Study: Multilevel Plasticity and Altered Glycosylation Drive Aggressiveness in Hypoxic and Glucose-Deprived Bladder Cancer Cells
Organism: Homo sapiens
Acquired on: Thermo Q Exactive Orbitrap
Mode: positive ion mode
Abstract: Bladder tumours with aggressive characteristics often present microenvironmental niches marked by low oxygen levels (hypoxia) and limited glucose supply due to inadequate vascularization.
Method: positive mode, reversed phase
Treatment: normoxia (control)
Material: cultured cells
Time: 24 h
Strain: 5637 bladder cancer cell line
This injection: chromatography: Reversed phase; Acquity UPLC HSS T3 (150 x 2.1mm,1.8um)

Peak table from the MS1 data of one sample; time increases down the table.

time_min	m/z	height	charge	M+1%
1.97	121.1014	2.3e5	-	-
1.97	677.6362	1.4e5	-	-
1.97	155.0027	9.3e4	-	-
1.97	99.5128	7.2e4	-	-
1.99	617.6965	3.0e5	-	-
1.99	706.5107	2.6e5	-	-
1.99	117.0576	2.6e5	-	-
1.99	155.9872	1.7e5	-	-
1.99	618.4484	1.7e5	-	-
1.99	823.4265	1.6e5	3	175
1.99	705.7955	1.5e5	-	-
1.99	105.0340	7.8e4	-	-
2.01	110.5221	3.2e5	-	-
2.01	294.9932	2.9e5	-	-
2.01	706.6541	1.2e5	-	-
2.01	90.9482	1.1e5	-	-
2.01	258.8862	9.9e4	-	-
2.03	705.9379	3.3e5	-	-
2.03	549.3990	1.7e5	-	-
2.03	300.2014	1.0e5	-	-
2.03	185.1176	1.0e5	-	-
2.06	260.9243	1.9e5	-	-
2.06	113.9599	1.5e5	-	-
2.06	130.9775	1.3e5	-	-
2.06	148.1121	1.3e5	-	-
2.06	203.0589	7.6e4	-	-
2.06	141.9528	6.4e4	-	-
2.06	154.9963	6.3e4	-	-
2.08	110.0605	8.1e4	-	-
2.08	193.1588	7.5e4	-	-
2.08	127.0215	6.1e4	-	-
2.10	241.0836	1.0e5	-	-
2.10	172.0185	9.0e4	-	-
2.10	98.5386	6.2e4	-	-
2.10	179.1431	6.0e4	-	-
2.10	107.0496	5.5e4	-	-
2.12	136.0162	2.1e5	-	-
2.12	344.2277	1.7e5	-	-
2.12	206.1175	1.1e5	-	-
2.12	215.1643	7.8e4	-	-
2.12	101.0966	5.9e4	-	-
2.14	149.0742	3.4e5	-	-
2.14	109.0227	2.8e5	-	-
2.14	150.1277	2.1e5	-	-
2.14	102.5359	2.1e5	-	-
2.14	195.1380	5.9e4	-	-
2.16	123.0807	3.4e5	-	-
2.16	133.0649	1.2e5	-	-
2.16	157.9739	7.7e4	-	-
2.16	170.1540	5.8e4	-	-
2.18	90.0090	3.3e5	-	-
2.18	248.9005	2.1e5	-	-
2.18	113.9603	1.7e5	-	-
2.18	150.9511	7.6e4	-	-
2.20	388.2540	2.4e5	-	-
2.20	139.0753	1.2e5	-	-
2.20	281.1650	8.5e4	-	-
2.20	154.1227	7.0e4	-	-
2.20	117.9598	6.7e4	-	-
2.22	214.0400	1.5e5	-	-
2.22	223.1539	1.3e5	-	-
2.24	223.0938	2.4e5	-	-
2.24	143.0453	6.1e4	-	-
2.24	101.0796	5.4e4	-	-
2.27	137.0961	1.9e5	-	-
2.27	218.1387	1.8e5	-	-
2.27	239.0679	1.7e5	-	-
2.27	105.0703	1.5e5	-	-
2.27	77.9994	1.3e5	-	-
2.27	113.9601	1.2e5	-	-
2.27	156.1383	8.4e4	-	-
2.27	232.9284	7.4e4	-	-
2.27	244.9470	6.1e4	-	-
2.27	141.9136	6.0e4	-	-
2.29	432.2803	2.2e5	-	-
2.29	299.9131	1.3e5	-	-
2.29	138.0912	9.9e4	-	-
2.29	136.0837	6.1e4	-	-
2.29	74.0689	5.4e4	-	-
2.31	113.9604	1.3e5	-	-
2.31	107.0734	1.0e5	-	-
2.31	113.9767	1.0e5	-	-
2.31	144.1748	9.3e4	-	-
2.31	371.1012	6.8e4	-	-
2.33	162.0995	7.1e4	-	-
2.33	119.9889	5.1e4	-	-
2.35	113.1077	7.8e4	-	-
2.35	149.0296	5.3e4	-	-
2.37	172.1121	2.8e5	-	-
2.37	90.0090	2.6e5	-	-
2.37	193.1437	1.7e5	-	-
2.37	162.1277	9.2e4	-	-
2.37	98.5158	8.5e4	-	-
2.37	171.0917	7.9e4	-	-
2.37	83.0152	7.9e4	-	-
2.37	143.0703	5.0e4	-	-
2.39	143.0454	7.3e4	-	-
2.39	124.0760	6.7e4	-	-
2.39	190.9794	5.9e4	-	-
2.41	251.1253	2.3e5	-	-
